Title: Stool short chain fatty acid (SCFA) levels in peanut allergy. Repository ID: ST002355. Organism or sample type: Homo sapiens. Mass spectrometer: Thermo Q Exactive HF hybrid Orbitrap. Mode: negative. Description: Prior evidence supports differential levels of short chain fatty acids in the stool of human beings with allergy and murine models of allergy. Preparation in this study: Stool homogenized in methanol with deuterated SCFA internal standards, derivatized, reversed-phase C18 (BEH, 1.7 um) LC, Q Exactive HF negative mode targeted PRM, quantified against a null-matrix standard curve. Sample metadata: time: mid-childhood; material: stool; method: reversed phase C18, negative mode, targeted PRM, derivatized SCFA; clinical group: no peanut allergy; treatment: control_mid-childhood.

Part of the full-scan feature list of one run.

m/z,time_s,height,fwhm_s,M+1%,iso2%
182.1002,482,2.8e4,4,-,-
289.0994,482,2.6e4,5,-,-
224.2126,482,2.4e4,4,-,-
174.9962,482,2.0e4,13,-,-
379.9211,482,1.5e4,8,-,-
395.9078,482,2.9e4,72,-,-
395.0192,482,2.8e4,4,-,-
361.0816,482,2.4e4,5,-,-
339.0869,482,2.3e4,5,-,-
361.9973,482,2.2e4,4,-,-
199.8984,482,1.7e4,8,-,-
436.0208,482,1.7e4,4,-,-
263.0037,483,2.7e4,3,-,-
182.9762,483,2.3e4,5,-,-
325.0314,483,2.2e4,4,-,-
180.9291,483,1.5e4,12,-,-
204.9556,483,1.4e4,40,-,-
263.1559,484,2.6e4,3,-,-
401.0267,484,2.5e4,4,-,-
297.9000,484,2.1e4,5,-,-
402.8979,484,2.0e4,4,-,-
209.1113,484,1.9e4,5,-,-
318.9990,484,1.8e4,4,-,-
223.0850,484,2.9e4,3,-,-
357.1853,484,2.3e4,4,-,-
301.1226,484,2.2e4,4,-,-
160.9141,484,1.9e4,12,-,-
484.1790,484,3.1e4,2,-,-
427.9874,484,2.5e4,4,-,-
176.9509,484,2.3e4,20,-,-
200.9853,484,1.9e4,18,-,-
332.1204,484,1.9e4,2,-,-
250.8868,484,1.7e4,5,-,-
358.1406,484,1.5e4,8,-,-
427.8576,485,1.3e4,4,-,-
218.9814,485,1.5e4,4,-,-
150.9456,485,1.4e4,3,-,-
314.8733,485,1.4e4,3,-,-
292.9082,485,1.3e4,4,-,-
235.8612,485,9.1e3,3,-,-
265.8503,486,1.4e4,4,-,-
297.1472,486,1.4e4,2,-,-
325.9058,486,1.2e4,4,-,-
318.9783,486,6.9e3,1,-,-
320.8902,486,1.6e4,5,-,-
257.8186,486,9.9e3,2,-,-
411.8929,486,9.7e3,2,-,-
293.1252,486,9.6e3,2,-,-
187.1329,486,9.1e3,3,-,-
168.9478,486,8.1e3,2,-,-
308.1247,486,1.7e4,3,-,-
209.8328,486,1.5e4,2,-,-
247.9228,486,1.4e4,3,-,-
305.9170,486,1.1e4,3,-,-
245.1024,486,9.5e3,2,-,-
178.8141,486,9.1e3,2,-,-
318.8742,486,8.5e3,3,-,-
244.8873,486,7.6e3,3,-,-
216.9275,486,6.3e3,2,-,-
349.9367,487,1.8e4,5,-,-
339.9082,487,1.0e4,3,-,-
185.0057,487,9.5e3,4,-,-
190.9463,487,8.9e3,2,-,-
209.9181,487,7.7e3,2,-,-
188.9320,487,6.9e3,3,-,-
458.2039,487,1.5e4,3,-,-
280.0933,487,1.4e4,2,-,-
317.8916,487,1.2e4,4,-,-
257.1026,487,9.3e3,2,-,-
288.9527,487,9.2e3,3,-,-
275.9055,487,9.0e3,2,-,-
154.9892,487,8.9e3,3,-,-
170.9842,487,8.5e3,3,-,-
293.8843,487,1.3e4,3,-,-
341.1058,487,1.2e4,3,-,-
255.8216,487,1.1e4,3,-,-
165.8932,487,9.7e3,2,-,-
202.9855,487,8.8e3,2,-,-
261.8917,487,7.0e3,2,-,-
350.9231,487,6.3e3,1,-,-
163.8961,487,2.4e4,4,-,-
241.8912,487,2.1e4,4,-,-
290.8728,487,1.7e4,4,-,-
182.8989,487,1.2e4,4,-,-
181.0154,487,1.2e4,5,-,-
379.0827,487,1.2e4,3,-,-
316.9054,487,1.1e4,4,-,-
257.1389,487,1.0e4,3,-,-
292.1276,487,1.0e4,2,-,-
261.8504,487,9.8e3,3,-,-
200.1281,487,9.6e3,3,-,-
199.9386,487,9.5e3,4,-,-
325.8616,487,9.0e3,1,-,-
242.8737,487,8.3e3,3,-,-
392.8690,487,7.9e3,2,-,-
399.9190,487,6.8e3,3,-,-
154.9949,487,6.2e3,2,-,-
230.8991,488,2.0e4,4,-,-
339.1993,488,8.4e3,3,-,-
294.9845,488,7.9e3,2,-,-
265.1084,488,2.4e4,4,-,-
317.0555,488,2.2e4,4,-,-
297.0795,488,1.2e4,4,-,-
283.9129,488,1.2e4,2,-,-
292.0337,488,1.2e4,2,-,-
322.8861,488,1.1e4,4,-,-
321.9032,488,1.0e4,4,-,-
179.9015,488,1.0e4,3,-,-
362.1717,488,9.7e3,2,-,-
384.8837,488,9.3e3,2,-,-
201.0759,488,8.8e3,3,-,-
180.9294,488,8.6e3,1,-,-
174.0008,488,8.2e3,3,-,-
289.0923,488,7.5e3,2,-,-
228.1248,488,1.6e4,2,-,-
162.8922,488,8.6e3,4,-,-
222.8855,489,1.7e4,4,-,-
273.1340,489,9.9e3,4,-,-
430.9276,489,8.6e3,4,-,-
305.0328,489,2.5e4,6,-,-
309.1524,489,1.4e4,4,-,-
256.0555,489,1.1e4,2,-,-
235.9437,489,2.5e4,4,-,-
174.9961,489,1.9e4,6,-,-
282.9357,489,1.9e4,2,-,-
318.9989,489,1.6e4,2,-,-
290.9025,489,1.5e4,4,-,-
208.9336,489,1.4e4,5,-,-
427.9873,490,2.9e4,4,-,-
329.0271,490,2.3e4,6,-,-
263.0054,490,1.8e4,4,-,-
355.0646,490,1.5e4,3,-,-
215.9256,490,1.3e4,5,-,-
182.1002,490,3.0e4,4,-,-
317.0028,490,2.9e4,5,-,-
307.0308,490,2.7e4,5,-,-
312.1716,490,2.4e4,6,-,-
323.0050,490,2.4e4,5,-,-
396.8902,490,2.3e4,2,-,-
395.0191,490,2.0e4,4,-,-
361.9974,490,1.9e4,4,-,-
174.9146,490,1.7e4,4,-,-
400.9085,490,1.7e4,3,-,-
433.8701,490,1.6e4,50,-,-
201.9052,490,1.6e4,9,-,-
199.8983,490,1.5e4,6,-,-
368.0336,490,1.2e4,3,-,-
401.0265,490,2.4e4,5,-,-
257.9183,490,2.3e4,26,-,-
263.1567,490,2.0e4,4,-,-
215.0917,490,1.8e4,3,-,-
213.0220,490,1.7e4,6,-,-
459.1568,490,1.4e4,3,-,-
180.9292,490,1.4e4,6,-,-
316.8962,491,1.8e4,4,-,-
290.1065,491,2.5e4,4,-,-
301.1225,491,2.4e4,3,-,-
341.1539,491,2.1e4,3,-,-
379.1552,491,1.5e4,3,-,-
356.9813,491,1.9e4,3,-,-
385.9382,491,1.4e4,5,-,-
237.9296,491,2.5e4,63,-,-
332.9213,491,2.4e4,5,-,-
255.9212,492,2.2e4,63,-,-
320.0550,492,1.9e4,3,-,-
375.8774,492,1.8e4,2,-,-
218.9815,492,1.6e4,59,-,-
162.9112,492,1.5e4,4,-,-
288.9358,492,3.0e4,4,-,-
174.9138,492,1.7e4,5,-,-
227.9654,492,1.7e4,7,-,-
290.8729,492,1.6e4,62,-,-
298.8867,492,1.6e4,62,-,-
325.9057,492,1.3e4,5,-,-
330.8985,492,1.8e4,2,-,-
481.1599,493,1.8e4,2,-,-
322.8862,493,1.8e4,61,-,-
174.9966,493,1.5e4,2,-,-
324.0128,493,1.5e4,2,-,-
154.9948,493,1.3e4,2,-,-
176.8829,493,1.2e4,10,-,-
178.8142,493,9.9e3,11,-,-
325.1108,493,9.0e3,5,-,-
156.9240,493,1.8e4,52,-,-
160.9140,493,1.8e4,5,-,-
346.9525,493,1.5e4,2,-,-
231.3304,493,1.3e4,1,-,-
358.8603,493,1.2e4,48,-,-
494.1189,493,1.0e4,2,-,-
325.9004,493,8.5e3,43,-,-
224.9120,493,8.2e3,13,-,-
227.0375,493,1.3e4,46,-,-
185.0056,493,1.2e4,24,-,-
244.8874,493,1.1e4,13,-,-
316.9053,493,1.0e4,36,-,-
176.8161,493,9.9e3,10,-,-
187.9407,493,9.0e3,17,-,-
314.9234,493,8.6e3,59,-,-
210.9826,493,8.5e3,10,-,-
350.9230,493,6.7e3,9,-,-
320.9761,493,2.3e4,4,-,-
222.9149,493,2.1e4,44,-,-
427.8576,493,1.4e4,3,-,-
283.1004,493,1.4e4,2,-,-
390.9008,493,9.0e3,22,-,-
273.1339,493,8.5e3,4,-,-
202.9599,493,8.1e3,8,-,-
169.0493,493,7.4e3,2,-,-
266.9939,493,7.3e3,41,-,-
259.9087,493,6.8e3,11,-,-
168.0290,494,1.2e4,19,-,-
265.0301,494,8.0e3,49,-,-
224.9205,494,1.3e4,60,-,-
187.8725,494,1.1e4,46,-,-
386.8617,494,8.3e3,4,-,-
254.9050,494,7.8e3,40,-,-
219.1305,494,7.4e3,1,-,-
430.8598,494,9.9e3,60,-,-
215.0916,494,8.9e3,60,-,-
170.9842,494,8.9e3,59,-,-
177.9044,494,7.4e3,8,-,-
215.0089,495,1.9e4,2,-,-
160.9141,495,1.5e4,34,-,-
299.1316,495,1.4e4,5,-,-
182.9874,495,1.0e4,8,-,-
212.0192,495,7.1e3,4,-,-
396.8812,495,6.5e3,5,-,-
423.8422,495,6.2e3,3,-,-
247.9230,495,1.4e4,45,-,-
294.8845,495,1.4e4,55,-,-
222.9053,495,7.6e3,34,-,-
218.9694,495,7.5e3,30,-,-
248.8864,495,6.9e3,8,-,-
292.8699,495,1.2e4,60,-,-
180.9288,495,9.7e3,3,-,-
223.9013,495,9.1e3,16,-,-
316.8741,495,6.5e3,1,-,-
226.9172,496,1.9e4,70,-,-
322.1594,496,1.8e4,5,-,-
162.0184,496,7.5e3,4,-,-
190.8873,496,6.5e3,5,-,-
168.9477,496,6.4e3,4,-,-
245.1751,496,7.5e3,4,-,-
189.9200,496,6.4e3,3,-,-
229.1073,496,1.5e4,67,-,-
247.8894,496,6.4e3,12,-,-
198.9216,497,6.3e3,9,-,-
297.1159,497,2.5e4,6,-,-
257.0648,497,1.5e4,9,-,-
199.9386,497,8.9e3,55,-,-
267.8863,497,6.4e3,13,-,-
293.8843,497,1.7e4,60,-,-
174.9965,497,1.5e4,4,-,-
253.9544,497,1.2e4,60,-,-
242.8738,497,8.5e3,1,-,-
313.0277,497,7.6e3,7,-,-
219.8618,497,6.9e3,13,-,-
461.0685,497,1.5e4,3,-,-
245.1023,497,7.4e3,10,-,-
326.0909,498,1.1e4,3,-,-
209.9344,498,7.9e3,47,-,-
299.0257,498,7.3e3,2,-,-
451.0395,498,6.4e3,2,-,-
383.0523,498,9.5e3,3,-,-
455.0515,498,7.7e3,2,-,-
363.0674,498,7.4e3,3,-,-
371.1164,498,6.9e3,16,-,-
361.0703,498,2.1e4,3,-,-
388.0893,498,1.5e4,3,-,-
425.1247,498,1.5e4,20,-,-
309.8789,498,1.3e4,40,-,-
391.0440,498,1.0e4,9,-,-
344.1438,498,7.2e3,2,-,-
263.8888,498,6.9e3,19,-,-
315.8769,499,6.5e3,1,-,-
339.1629,499,6.9e3,13,-,-
186.1124,499,6.1e3,30,-,-
280.0933,499,1.2e4,4,-,-
162.8922,499,8.3e3,38,-,-
248.0670,499,6.4e3,2,-,-
310.1596,499,6.2e3,3,-,-
181.9308,499,6.1e3,6,-,-
307.1406,499,2.6e4,3,-,-
207.0653,499,1.4e4,12,-,-
168.9478,499,6.6e3,7,-,-
358.1406,500,2.4e4,22,-,-
170.8320,500,6.2e3,11,-,-
234.1573,500,6.2e3,9,-,-
339.1130,500,1.2e4,2,-,-
160.8407,500,8.9e3,31,-,-
369.1370,500,7.9e3,12,-,-
330.1456,500,6.7e3,3,-,-
412.1485,500,7.3e3,2,-,-
320.8706,500,6.5e3,3,-,-
479.1325,500,8.0e3,3,-,-
265.9100,500,6.5e3,12,-,-
341.1057,501,1.9e4,9,-,-
174.9139,501,1.6e4,6,-,-
401.1164,501,8.6e3,3,-,-
385.1147,501,7.7e3,2,-,-
433.8358,501,6.3e3,6,-,-
458.2038,501,1.6e4,3,-,-
261.0585,501,1.4e4,6,-,-
284.9241,501,1.1e4,59,-,-
359.1331,501,7.2e3,16,-,-
277.9059,501,6.9e3,1,-,-
295.0793,502,8.2e3,26,-,-
257.1389,502,1.8e4,8,-,-
162.8378,502,9.4e3,48,-,-
162.0184,502,8.3e3,8,-,-
458.1423,502,1.1e4,3,-,-
242.8743,502,8.5e3,4,-,-
411.8929,502,6.8e3,12,-,-
337.8883,502,6.5e3,9,-,-
366.9300,502,6.2e3,5,-,-
401.1460,503,1.2e4,2,-,-
188.9321,503,6.3e3,21,-,-
384.1845,503,1.6e4,3,-,-
385.9753,503,1.2e4,4,-,-
201.0758,503,7.3e3,25,-,-
355.1404,503,6.1e3,2,-,-
378.1865,503,9.8e3,3,-,-
325.1108,504,1.4e4,10,-,-
327.9733,504,7.1e3,19,-,-
319.1404,504,6.4e3,4,-,-
351.1676,504,6.3e3,1,-,-
241.8818,504,1.5e4,60,-,-
180.9289,504,9.7e3,17,-,-
368.1648,504,7.5e3,2,-,-
297.0797,504,6.3e3,5,-,-
237.9553,504,6.2e3,6,-,-
409.1296,504,8.4e3,6,-,-
186.9382,504,6.3e3,3,-,-
322.1594,505,1.9e4,4,-,-
259.1545,505,1.7e4,5,-,-
356.1613,505,7.8e3,24,-,-
165.0544,505,1.1e4,47,-,-
418.1130,505,8.0e3,2,-,-
229.0710,505,7.1e3,12,-,-
187.0601,505,6.1e3,13,-,-
391.1757,506,7.8e3,5,-,-
268.8680,506,7.6e3,3,-,-
314.1144,506,6.6e3,3,-,-
480.1113,506,3.0e4,2,17,-
353.1422,506,1.8e4,5,-,-
248.8865,506,6.7e3,13,-,-
238.0462,506,8.1e3,6,-,-
425.1611,506,7.8e3,8,-,-
350.9230,506,6.4e3,3,-,-
388.1700,507,3.0e4,4,-,-
241.8913,507,2.4e4,62,-,-
209.8328,507,2.0e4,59,-,-
174.9963,507,1.5e4,4,-,-
385.1509,507,9.3e3,2,-,-
479.1324,507,8.9e3,5,-,-
271.1183,507,7.4e3,21,-,-
437.8478,507,6.8e3,4,-,-
183.0263,507,6.6e3,16,-,-
243.1594,507,9.6e3,13,-,-
345.1700,507,7.5e3,8,-,-
234.1573,507,6.3e3,30,-,-
458.2039,507,1.6e4,2,-,-
362.8746,507,1.4e4,61,-,-
342.9469,508,9.5e3,60,-,-
392.8691,508,7.9e3,25,-,-
430.9275,508,6.4e3,23,-,-
300.0984,508,2.5e4,3,-,-
450.1664,508,1.9e4,2,-,-
228.9933,508,8.4e3,35,-,-
336.0752,508,8.2e3,2,-,-
299.1317,508,8.2e3,6,-,-
346.1038,508,1.6e4,3,-,-
363.0941,508,1.5e4,3,-,-
197.8069,508,6.2e3,3,-,-
305.9170,508,9.1e3,23,-,-
277.9137,508,6.3e3,2,-,-
349.9368,509,2.3e4,60,-,-
175.0600,509,6.3e3,7,-,-
153.8673,509,8.0e3,12,-,-
214.1066,509,7.6e3,15,-,-
310.1596,509,2.5e4,3,-,-
343.1167,510,9.4e3,2,-,-
168.9478,510,6.5e3,10,-,-
373.1551,510,7.4e3,2,-,-
216.8978,510,6.5e3,13,-,-
219.8446,510,6.2e3,4,-,-
370.1361,510,2.2e4,3,-,-
375.1281,510,6.4e3,2,-,-
403.8778,510,6.3e3,4,-,-
339.1629,511,7.6e3,13,-,-
174.9137,511,1.7e4,7,-,-
198.9217,511,6.9e3,4,-,-
186.9381,511,6.7e3,5,-,-
214.1440,511,6.6e3,19,-,-
464.8776,511,6.5e3,7,-,-
221.9020,511,9.4e3,39,-,-
294.1092,511,2.9e4,3,-,-
265.8893,511,1.7e4,69,-,-
373.1684,511,6.8e3,13,-,-
239.9343,511,6.6e3,22,-,-
